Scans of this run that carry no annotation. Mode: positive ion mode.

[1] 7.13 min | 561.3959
# +++ (> 33 %)
561.3934
# ++ (8–33 %)
104.1110; 559.5069; 184.0694; 558.4071; 295.0571; 134.0983; 308.1091; 252.1436; 189.1665

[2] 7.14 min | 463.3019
# +++ (> 33 %)
463.3026; 294.3135
# ++ (8–33 %)
312.3254
# + (≤ 8 %)
392.2948; 155.0105; 295.3169; 275.1492; 186.0833; 337.1642; 313.3207

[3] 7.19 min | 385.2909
# +++ (> 33 %)
385.2910
# ++ (8–33 %)
324.3241; 125.0068; 284.2615
# + (≤ 8 %)
130.0496; 324.3549; 331.2182; 205.1373; 256.0698; 136.9277

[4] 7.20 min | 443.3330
# +++ (> 33 %)
443.3312
# ++ (8–33 %)
121.0635; 264.3103; 110.0719; 109.1022; 135.1170; 145.0996; 241.9674; 303.1499; 169.0925

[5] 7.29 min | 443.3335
# +++ (> 33 %)
443.3353
# ++ (8–33 %)
111.0857; 289.2164; 189.0763; 357.2565; 264.2715; 268.2874; 328.1466; 109.1022; 181.0799

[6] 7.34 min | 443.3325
# +++ (> 33 %)
443.3315
# ++ (8–33 %)
245.1506; 158.0401; 139.0340; 251.1284; 311.2893; 171.0577; 266.2661; 97.1058; 187.1461

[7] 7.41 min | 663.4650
# +++ (> 33 %)
663.4653
# ++ (8–33 %)
133.0865; 184.0736; 186.0763; 487.2493; 374.2921; 154.0596; 177.1137; 164.9311; 180.1531

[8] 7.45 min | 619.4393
# +++ (> 33 %)
619.4382
# ++ (8–33 %)
104.1070; 539.9996; 322.2391; 321.2336; 344.2686; 213.1115; 157.1243; 194.1228; 339.2694

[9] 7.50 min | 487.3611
# +++ (> 33 %)
487.3601
# + (≤ 8 %)
183.0422; 201.1792; 395.3638; 149.0989; 285.1942; 180.1424; 136.0778; 203.1861; 193.1049

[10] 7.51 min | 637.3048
# +++ (> 33 %)
581.2478; 637.2966; 393.0893
# ++ (8–33 %)
184.0739; 525.1664; 634.4504; 583.2535; 582.2380; 526.2597; 164.9208

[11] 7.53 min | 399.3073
# +++ (> 33 %)
399.3076
# ++ (8–33 %)
331.2187; 184.0723; 321.2120; 173.0918; 259.1523; 337.1989; 264.2628; 124.9991; 164.9209

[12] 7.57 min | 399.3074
# +++ (> 33 %)
399.3070
# ++ (8–33 %)
264.2661; 184.0715
# + (≤ 8 %)
121.0176; 253.1486; 279.2233; 201.1736; 126.0048; 160.0432; 216.9827

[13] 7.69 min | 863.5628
# +++ (> 33 %)
603.5347; 605.5457; 604.5334; 204.0865
# ++ (8–33 %)
184.0761; 366.1424; 283.0086; 274.0948; 520.4667; 606.5507

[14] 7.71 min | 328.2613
# +++ (> 33 %)
328.2632
# ++ (8–33 %)
286.3074; 172.0697; 271.1475; 145.0967; 110.0678; 121.1029; 135.1217; 159.0645; 159.1153

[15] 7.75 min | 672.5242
# +++ (> 33 %)
133.0850; 177.1110; 264.2671
# ++ (8–33 %)
459.2746; 138.0569; 126.0582; 144.0665; 313.2705; 178.1123; 283.1807

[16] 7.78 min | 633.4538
# +++ (> 33 %)
633.4528
# ++ (8–33 %)
581.2446; 184.0709; 385.7896; 601.6267; 138.0582; 104.1050; 286.2987; 305.2355
# + (≤ 8 %)
206.7949

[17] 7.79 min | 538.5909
# +++ (> 33 %)
538.5886; 282.3132
# ++ (8–33 %)
133.0847; 520.5940; 395.3463; 303.1867; 104.1085; 396.3465; 521.5775; 327.2057

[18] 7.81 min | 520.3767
# +++ (> 33 %)
348.3630; 366.3719
# ++ (8–33 %)
349.3612; 98.9855; 119.0944; 259.1265; 111.1151; 478.3477; 350.3606; 350.2241

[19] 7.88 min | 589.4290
# +++ (> 33 %)
495.0742
# ++ (8–33 %)
589.4247; 286.3025; 496.0750; 264.2638; 456.1329; 265.2778; 479.0382
# + (≤ 8 %)
192.1834; 343.1840

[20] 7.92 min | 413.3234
# +++ (> 33 %)
413.3230
# ++ (8–33 %)
184.0714; 264.2674; 107.0852; 147.0910; 143.0804; 118.0835; 140.1519; 381.2700; 189.1667

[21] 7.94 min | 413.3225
# +++ (> 33 %)
413.3228
# ++ (8–33 %)
184.0735
# + (≤ 8 %)
337.2043; 217.1050; 167.0465; 191.2091; 345.2015; 121.1052; 107.0832; 267.1916

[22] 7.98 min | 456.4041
# +++ (> 33 %)
174.1464; 456.4035; 325.3081; 397.3252
# ++ (8–33 %)
180.9543; 144.0978; 454.4949; 156.1398; 143.0258; 132.0111

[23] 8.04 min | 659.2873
# +++ (> 33 %)
659.2853
# ++ (8–33 %)
639.3179; 339.2865; 292.1041; 301.1384; 295.1289; 263.1225; 343.1924; 256.0832; 319.2698

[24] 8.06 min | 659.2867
# +++ (> 33 %)
659.2867
# ++ (8–33 %)
204.0882; 184.0725; 372.2849; 387.1849; 334.3481; 343.1912; 366.1526; 132.1025; 156.1317

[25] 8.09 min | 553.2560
# +++ (> 33 %)
553.2560; 184.0727
# ++ (8–33 %)
119.0844; 478.3303; 223.2441; 273.1515; 401.7774; 365.3583; 133.0686; 271.3213

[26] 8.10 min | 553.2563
# +++ (> 33 %)
553.2568; 184.0726
# ++ (8–33 %)
286.3086; 121.1018; 197.0754; 223.0688; 237.1220; 205.1034; 492.5491; 443.3270

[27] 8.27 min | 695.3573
# +++ (> 33 %)
184.0718; 637.3060; 581.2413; 659.2840; 638.3110; 582.2493
# ++ (8–33 %)
138.0558; 639.3117; 185.0733; 372.2881

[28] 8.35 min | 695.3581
# +++ (> 33 %)
184.0723
# ++ (8–33 %)
337.2768; 637.3035; 659.2913; 102.0686; 185.0758; 339.2871; 638.3098; 692.5627; 551.4999

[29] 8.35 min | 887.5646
# +++ (> 33 %)
627.5322; 341.3038; 628.5331; 629.5443
# ++ (8–33 %)
184.0738; 361.2763; 630.5602; 157.0993; 288.2404; 341.3450

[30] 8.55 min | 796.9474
# +++ (> 33 %)
366.1385
# ++ (8–33 %)
184.0719; 168.0639; 204.0855; 367.1397; 205.0876; 138.0547; 508.5411; 794.6122; 169.0664

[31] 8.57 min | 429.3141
# +++ (> 33 %)
326.2911; 268.3011; 327.3117; 327.2844
# ++ (8–33 %)
292.2979; 130.0471; 116.0538; 309.2700; 109.1044; 162.0177

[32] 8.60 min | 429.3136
# +++ (> 33 %)
326.2900
# ++ (8–33 %)
268.2987; 116.0509; 327.2944; 266.2840; 162.0233; 121.1050; 280.3053; 339.2254; 138.0728

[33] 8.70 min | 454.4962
# +++ (> 33 %)
454.5007
# ++ (8–33 %)
298.2509; 226.2521; 226.1342; 310.3605; 326.1512; 407.8564; 137.0586; 299.2549; 131.1310

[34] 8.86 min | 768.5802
# +++ (> 33 %)
184.0721
# ++ (8–33 %)
264.2674; 185.0742; 627.5336
# + (≤ 8 %)
765.5643; 628.5411; 186.0834; 508.5421; 146.9795; 712.2255

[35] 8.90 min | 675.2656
# +++ (> 33 %)
184.0727
# ++ (8–33 %)
675.2629; 407.1412; 408.1437
# + (≤ 8 %)
185.0751; 492.4884; 421.3473; 133.1098; 186.0800; 363.2932

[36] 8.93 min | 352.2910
# +++ (> 33 %)
184.0718; 264.2655
# ++ (8–33 %)
265.2712; 124.9998; 121.0975
# + (≤ 8 %)
185.0760; 186.0729; 335.3011; 194.1588; 194.1893

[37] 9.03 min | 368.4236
# +++ (> 33 %)
368.4235
# ++ (8–33 %)
324.3210; 305.2965; 138.0607; 126.0370; 109.1003; 311.2263; 101.0610; 124.9992; 123.0776

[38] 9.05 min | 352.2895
# +++ (> 33 %)
184.0720; 264.2674
# ++ (8–33 %)
265.2694
# + (≤ 8 %)
185.0771; 256.2622; 124.9992; 263.7487

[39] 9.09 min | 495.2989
# +++ (> 33 %)
495.3026
# ++ (8–33 %)
307.1367; 286.3167; 296.3359; 179.1886; 422.3845; 419.3096; 247.2374; 293.2402; 377.3366

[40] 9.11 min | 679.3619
# +++ (> 33 %)
184.0715; 565.2421; 279.1087; 509.1898; 643.2933
# ++ (8–33 %)
566.2454; 621.3120; 622.3209; 149.0195; 453.1260

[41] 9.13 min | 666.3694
# +++ (> 33 %)
621.3107; 335.1750; 565.2510; 509.1851
# ++ (8–33 %)
622.3127; 138.0576; 454.1281; 272.2180; 299.2518; 280.1190

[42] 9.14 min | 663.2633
# +++ (> 33 %)
184.0713; 621.3081
# ++ (8–33 %)
661.5319; 622.3173; 643.2854; 565.2469; 524.4921; 660.2704; 566.2456
# + (≤ 8 %)
279.1936

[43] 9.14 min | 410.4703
# +++ (> 33 %)
410.4698
# ++ (8–33 %)
109.1034; 184.0737; 300.2051; 366.3202; 121.1030; 97.0119; 158.1952; 242.2872; 119.0533

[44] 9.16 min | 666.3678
# +++ (> 33 %)
621.3114
# ++ (8–33 %)
622.3149; 509.1846; 184.0723; 510.1895; 565.2506; 566.2448; 282.1376; 271.2040; 644.3312

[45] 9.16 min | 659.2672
# +++ (> 33 %)
184.0724
# ++ (8–33 %)
659.2634; 335.1776; 286.3106; 509.1826; 453.1204; 565.2458
# + (≤ 8 %)
124.9970; 129.8572; 223.0480

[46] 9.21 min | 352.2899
# +++ (> 33 %)
184.0728; 264.2675
# ++ (8–33 %)
265.2721
# + (≤ 8 %)
125.0009; 256.2643; 185.0750; 121.1014; 186.0737; 266.2817

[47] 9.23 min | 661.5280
# +++ (> 33 %)
184.0722
# ++ (8–33 %)
185.0761; 509.1812
# + (≤ 8 %)
335.1740; 279.1114; 659.5229; 460.4624; 510.1906; 643.2940; 166.0743

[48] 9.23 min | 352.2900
# +++ (> 33 %)
184.0733; 264.2672
# ++ (8–33 %)
265.2710; 185.0739
# + (≤ 8 %)
186.0770; 166.0590; 125.0017; 135.1176; 137.1328; 266.2738

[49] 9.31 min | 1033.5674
# +++ (> 33 %)
413.2665; 644.2967; 643.2930; 410.4712; 414.2699
# ++ (8–33 %)
726.5566; 411.4757; 415.2756; 522.5911; 411.3794

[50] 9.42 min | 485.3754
# +++ (> 33 %)
326.2856; 327.2878
# ++ (8–33 %)
172.0770; 375.2061; 140.1063; 101.0470; 309.2532; 465.5289; 483.5251; 354.2758

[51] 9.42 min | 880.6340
# +++ (> 33 %)
556.5292; 557.5298; 184.0710
# ++ (8–33 %)
538.5157; 536.5070; 537.5020; 522.5982; 518.4966; 282.2720; 519.4948

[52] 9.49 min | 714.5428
# +++ (> 33 %)
184.0730
# ++ (8–33 %)
577.5153; 337.2697; 164.0055; 542.4848; 575.5020
# + (≤ 8 %)
338.2694; 378.2750; 197.0753; 656.4886

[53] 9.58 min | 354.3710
# +++ (> 33 %)
184.0725; 264.2671; 125.0001; 354.3730
# ++ (8–33 %)
284.2944; 265.2724; 285.2974; 102.0907; 266.2727; 185.0729

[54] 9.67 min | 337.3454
# +++ (> 33 %)
121.0634; 109.0669; 149.0890; 157.1017; 201.0719; 297.1470; 123.0928; 184.0721; 233.2257; 266.1329

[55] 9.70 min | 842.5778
# +++ (> 33 %)
184.0719
# ++ (8–33 %)
421.3543; 502.5001; 184.1047; 839.6628; 522.5980; 511.5521; 655.5599; 164.1456; 265.1709

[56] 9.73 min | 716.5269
# +++ (> 33 %)
184.0728
# ++ (8–33 %)
577.5157; 575.4997; 337.2702
# + (≤ 8 %)
185.0751; 339.2860; 576.5169; 578.5217; 556.5332; 125.0007

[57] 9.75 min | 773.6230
# +++ (> 33 %)
184.0718
# ++ (8–33 %)
385.2732; 185.0740
# + (≤ 8 %)
164.0073; 186.0756; 633.5734; 635.5380; 386.2744

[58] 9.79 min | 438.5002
# +++ (> 33 %)
438.5019
# ++ (8–33 %)
111.0795; 109.1064; 149.1304; 209.1485
# + (≤ 8 %)
242.2769; 380.4163; 102.0164; 405.3071; 337.3681

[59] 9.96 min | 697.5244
# +++ (> 33 %)
638.4527; 514.4558; 184.0719; 146.9820; 639.4569; 337.2697; 697.5200
# ++ (8–33 %)
311.2977; 338.2756; 640.4626

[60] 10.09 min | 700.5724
# +++ (> 33 %)
184.0726; 264.2672
# ++ (8–33 %)
520.5079; 265.2707; 521.5083
# + (≤ 8 %)
502.4975; 682.5611; 252.2677; 490.4950; 282.2759

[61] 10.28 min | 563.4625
# +++ (> 33 %)
503.4395; 563.4635; 561.4113
# ++ (8–33 %)
149.0233; 504.4364; 406.3496; 505.4377; 501.3899; 561.4605; 172.0788

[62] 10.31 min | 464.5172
# +++ (> 33 %)
464.5194
# ++ (8–33 %)
124.0919; 133.0986; 137.1312; 164.9949; 379.2123; 113.0957; 445.2208; 249.1823; 285.1909

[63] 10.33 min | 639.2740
# +++ (> 33 %)
279.1133; 271.2038
# ++ (8–33 %)
215.1428; 639.2778; 335.1749; 223.0508; 147.1139; 159.0806; 395.0559; 213.1636

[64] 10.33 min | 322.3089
# +++ (> 33 %)
322.3072
# ++ (8–33 %)
121.1269; 110.1074; 199.1485; 241.1518; 282.3009; 124.0873; 163.0903; 203.1406; 240.1244

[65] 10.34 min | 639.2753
# +++ (> 33 %)
279.1128; 223.0500; 271.2031
# ++ (8–33 %)
335.1760; 280.1150; 215.1413; 213.1599; 147.1167; 639.2740; 243.1720

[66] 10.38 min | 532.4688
# +++ (> 33 %)
532.4703
# ++ (8–33 %)
530.4654; 124.0939
# + (≤ 8 %)
403.7075; 529.5370; 431.1555; 125.1280; 103.0388; 282.3274; 529.7809

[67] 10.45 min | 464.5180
# +++ (> 33 %)
464.5189
# ++ (8–33 %)
123.0400; 286.3220; 354.3881; 332.1960; 135.1194; 137.1349; 418.3167; 227.1997; 125.0725

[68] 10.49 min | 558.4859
# +++ (> 33 %)
558.4852
# ++ (8–33 %)
513.4597; 501.3829; 270.2763; 277.1382; 373.1626; 151.1083; 556.5459; 315.2268; 111.1186

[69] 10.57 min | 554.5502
# +++ (> 33 %)
554.5493; 312.2975; 270.2760; 311.2933; 298.3053
# ++ (8–33 %)
551.6292; 313.1754; 349.1242; 158.0703; 533.5638

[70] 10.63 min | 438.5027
# +++ (> 33 %)
438.5027
# ++ (8–33 %)
214.2501; 137.1278; 112.1126; 163.1487; 225.0712; 311.1524; 140.1401; 139.1511; 284.1074

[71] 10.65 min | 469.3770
# +++ (> 33 %)
287.1728; 469.3787; 466.5374; 254.2849; 104.9728; 240.2632; 226.2537; 288.1774; 467.5412; 450.4998

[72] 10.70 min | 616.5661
# +++ (> 33 %)
521.2233; 616.5636
# ++ (8–33 %)
613.5580; 522.2222; 523.2208; 353.3496; 577.2866; 334.0608; 333.0678; 137.0743

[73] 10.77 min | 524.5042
# +++ (> 33 %)
250.2517; 264.2644
# ++ (8–33 %)
522.5977; 238.2548; 251.2547; 268.2592; 270.3084; 269.2671; 282.2825; 256.2709

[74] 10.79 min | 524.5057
# +++ (> 33 %)
250.2509; 268.2647
# ++ (8–33 %)
251.2577; 238.2507; 522.6011; 237.2454; 252.2554; 253.2668; 282.2789; 256.2875

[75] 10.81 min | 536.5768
# +++ (> 33 %)
536.5750
# ++ (8–33 %)
264.2777; 280.2653; 521.5861; 111.1177; 153.0971; 207.2192; 254.2960; 265.2693; 282.3124

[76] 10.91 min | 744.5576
# +++ (> 33 %)
184.0723; 603.5334; 604.5378
# ++ (8–33 %)
164.0066; 703.4597; 339.2955; 601.5101; 77.0001; 130.1610; 263.2292

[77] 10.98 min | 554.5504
# +++ (> 33 %)
270.2764; 554.5526; 311.2922; 312.2961
# ++ (8–33 %)
271.2780; 552.6084; 288.2910; 283.2576; 493.5323; 313.2952

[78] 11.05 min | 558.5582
# +++ (> 33 %)
558.5582; 555.5496
# ++ (8–33 %)
270.2785; 556.5399; 271.2799; 124.0875; 513.4582; 555.4804; 117.0920; 287.1684

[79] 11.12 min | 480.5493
# +++ (> 33 %)
480.5480
# ++ (8–33 %)
478.5253; 254.2792; 172.1187; 337.3831; 111.1194; 211.2064; 360.2051; 195.1713
# + (≤ 8 %)
442.3231

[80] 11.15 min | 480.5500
# +++ (> 33 %)
480.5497
# ++ (8–33 %)
478.5365; 252.2639; 478.3666; 228.2299; 149.1329; 324.3696; 288.1731; 243.2930; 344.2308

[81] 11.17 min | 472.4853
# +++ (> 33 %)
472.4873; 469.5424
# ++ (8–33 %)
470.5389; 241.2697; 427.2971; 412.4301; 259.2930; 452.3546; 288.0853; 109.1002

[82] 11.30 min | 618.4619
# +++ (> 33 %)
560.5002; 561.5027
# ++ (8–33 %)
132.1026; 615.5356; 562.5136; 452.9850; 119.0446; 499.4537; 97.0784; 159.1191

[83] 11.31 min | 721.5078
# +++ (> 33 %)
685.4354; 184.0704; 607.3872; 608.3948
# ++ (8–33 %)
663.4528; 361.2724; 577.5222; 681.4788; 551.3303; 633.0484

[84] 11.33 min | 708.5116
# +++ (> 33 %)
663.4526; 608.4011; 607.3927; 664.4557; 184.0721
# ++ (8–33 %)
551.3276; 495.2691; 552.3350; 609.3917; 639.4926

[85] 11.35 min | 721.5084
# +++ (> 33 %)
685.4360; 607.3879; 663.4498; 608.3976
# ++ (8–33 %)
552.3361; 551.3268; 664.4652; 164.0091; 679.4688; 184.0714

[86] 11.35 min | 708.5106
# +++ (> 33 %)
607.3913; 663.4540
# ++ (8–33 %)
551.3274; 639.4990; 664.4572; 552.3328; 608.3937; 665.4633; 609.3995; 639.8439

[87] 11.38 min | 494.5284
# +++ (> 33 %)
494.5299; 492.5482
# ++ (8–33 %)
268.2982; 478.5306; 228.2298; 269.2979; 254.2861; 240.2676; 286.3031; 478.4976

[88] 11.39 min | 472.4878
# +++ (> 33 %)
472.4869
# ++ (8–33 %)
189.1256
# + (≤ 8 %)
243.0914; 385.2277; 259.1425; 469.5460; 404.3433; 109.1064; 429.4076; 412.3896

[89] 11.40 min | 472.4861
# +++ (> 33 %)
472.4865
# ++ (8–33 %)
203.1832; 469.5374; 350.0975; 470.5281; 175.0008; 405.3271; 373.1927; 124.0874; 451.5345

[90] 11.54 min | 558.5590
# +++ (> 33 %)
558.5598
# ++ (8–33 %)
282.2801; 556.5450; 221.1375; 375.2894; 164.1052; 314.3382; 349.1801; 519.2612; 325.0220

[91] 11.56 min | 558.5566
# +++ (> 33 %)
558.5554
# ++ (8–33 %)
516.5073
# + (≤ 8 %)
151.0711; 556.5454; 265.1865; 124.0871; 166.1012; 359.1258; 279.1562; 282.2870

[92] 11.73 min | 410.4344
# +++ (> 33 %)
410.4388; 158.1539
# ++ (8–33 %)
119.0865; 124.0896; 352.1461; 172.1657; 162.1372; 186.1877; 269.2489; 118.9772

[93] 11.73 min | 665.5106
# +++ (> 33 %)
665.5079
# ++ (8–33 %)
537.5836; 283.2630; 339.2877; 510.5659; 663.5725; 607.3870; 535.0976; 538.5889; 589.6143

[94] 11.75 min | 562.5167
# +++ (> 33 %)
562.5172
# ++ (8–33 %)
286.3056
# + (≤ 8 %)
559.5529; 522.5861; 284.2967; 415.3339; 353.1544; 167.0722; 371.2101; 508.4232

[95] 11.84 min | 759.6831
# +++ (> 33 %)
184.0704; 759.6777
# ++ (8–33 %)
185.0765; 146.9801; 175.0325; 124.0852; 621.5911; 258.1292
# + (≤ 8 %)
339.2806; 699.5331

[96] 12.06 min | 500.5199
# +++ (> 33 %)
500.5186; 497.5757
# ++ (8–33 %)
498.5724; 138.0353; 369.1936; 369.2947; 257.1311; 255.2877; 269.3044; 479.5586

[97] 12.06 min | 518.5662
# +++ (> 33 %)
518.5682
# ++ (8–33 %)
516.5184; 110.0890; 137.1306; 516.8501; 516.5541; 118.0925; 256.2639; 316.2234; 314.3209

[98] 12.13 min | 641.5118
# +++ (> 33 %)
641.5118
# ++ (8–33 %)
359.2600; 303.2303; 282.2779; 484.4280
# + (≤ 8 %)
234.1043; 338.3148; 139.1138; 98.0602; 606.7825

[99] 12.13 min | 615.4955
# +++ (> 33 %)
615.4964
# ++ (8–33 %)
166.1041; 337.2718; 613.5588; 613.5184; 570.5554; 264.2558; 335.2577; 177.1111; 132.1004

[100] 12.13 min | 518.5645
# +++ (> 33 %)
518.5659
# ++ (8–33 %)
516.5426; 280.2628; 171.0189; 109.0961; 148.0861; 475.3744; 271.3239; 121.1030; 151.1107

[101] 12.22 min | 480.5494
# +++ (> 33 %)
480.5508
# ++ (8–33 %)
254.2821
# + (≤ 8 %)
258.2780; 464.5168; 478.5073; 230.2440; 477.4872; 226.2518; 241.2757; 228.2666

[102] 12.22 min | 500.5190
# +++ (> 33 %)
497.5751; 500.5159
# ++ (8–33 %)
498.5799; 496.5667
# + (≤ 8 %)
271.1707; 497.7937; 227.2539; 282.3147; 337.2663; 273.2928

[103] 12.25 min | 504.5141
# +++ (> 33 %)
504.5139
# ++ (8–33 %)
124.0836; 502.5263; 130.1655; 335.1777; 151.1132; 123.0402; 265.0709; 339.2882; 133.0869

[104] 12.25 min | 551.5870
# +++ (> 33 %)
492.5460; 494.5665; 493.5522; 268.3055
# ++ (8–33 %)
254.2815; 492.6710; 548.6086; 495.5667; 535.5620; 123.1196

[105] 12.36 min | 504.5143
# +++ (> 33 %)
504.5139
# ++ (8–33 %)
189.0900; 501.3501; 221.1193; 124.0453; 291.1603; 140.1472; 119.0640; 187.1515; 148.9314

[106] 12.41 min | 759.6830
# +++ (> 33 %)
184.0719; 759.6893; 494.5647
# ++ (8–33 %)
495.5708; 757.6627; 693.5368; 175.0408; 373.7393; 452.5417; 184.1199

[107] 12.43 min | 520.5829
# +++ (> 33 %)
520.5840; 268.2984
# ++ (8–33 %)
518.5543; 256.2621; 506.5312; 238.2573; 517.5367; 310.3088; 264.2789; 121.1076

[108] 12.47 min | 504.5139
# +++ (> 33 %)
504.5129
# ++ (8–33 %)
124.0851; 501.3342; 157.0869; 502.5339; 485.5175; 422.3652; 161.0784; 135.0039; 158.9986

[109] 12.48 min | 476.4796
# +++ (> 33 %)
476.4834
# ++ (8–33 %)
107.0872; 448.4771; 148.9799; 437.2907; 429.2633; 123.1172; 137.0557; 474.3237; 151.1520

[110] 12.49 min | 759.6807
# +++ (> 33 %)
184.0714
# ++ (8–33 %)
759.6877; 185.0731; 494.5670; 693.5390; 427.4201; 757.5464; 495.5646
# + (≤ 8 %)
209.1082; 444.1850

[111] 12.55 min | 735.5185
# +++ (> 33 %)
184.0727; 667.5250; 494.5740
# ++ (8–33 %)
732.6790; 733.5956; 733.5312; 314.1833; 495.5716; 668.5365; 666.6285

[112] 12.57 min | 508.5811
# +++ (> 33 %)
508.5814
# + (≤ 8 %)
256.2625; 464.5146; 254.2806; 506.5627; 242.2785; 506.5307; 505.5222; 270.3140; 492.5517

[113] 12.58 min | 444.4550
# +++ (> 33 %)
444.4551
# ++ (8–33 %)
375.2240; 287.1419; 148.9803; 401.2123; 377.1441; 385.1621; 195.1021; 442.3188; 157.1047

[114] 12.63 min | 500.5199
# +++ (> 33 %)
497.5722; 500.5203; 498.5751
# ++ (8–33 %)
226.9433; 365.2253; 495.5961; 497.7137
# + (≤ 8 %)
498.4680; 271.1019; 259.1619

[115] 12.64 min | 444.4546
# +++ (> 33 %)
444.4558
# ++ (8–33 %)
123.0421; 249.0344; 184.9821; 375.2459; 97.1048; 120.9847; 401.2708; 132.1015; 152.0820

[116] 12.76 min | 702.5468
# +++ (> 33 %)
339.2895; 184.0736; 337.2722
# ++ (8–33 %)
340.2960; 338.2783; 355.0742; 364.2581; 494.5665; 279.2702; 700.6607

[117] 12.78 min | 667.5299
# +++ (> 33 %)
667.5291
# ++ (8–33 %)
510.5629; 511.5642; 327.2307; 383.2573; 151.1136; 373.2519; 277.2150; 282.2787; 295.1540

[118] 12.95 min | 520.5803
# +++ (> 33 %)
520.5792
# ++ (8–33 %)
464.5162; 124.0871; 268.2976; 518.5613; 239.1279; 508.2256; 462.5284; 391.2163; 271.3078

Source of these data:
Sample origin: Homo sapiens
Acquired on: maXis
Clinical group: cystic fibrosis
Material: cystic fibrosis sputum
Treatment: uncultured sputum
Dataset: WinCF pH Experiment Dec 2015
Tags: Cystic Fibrosis
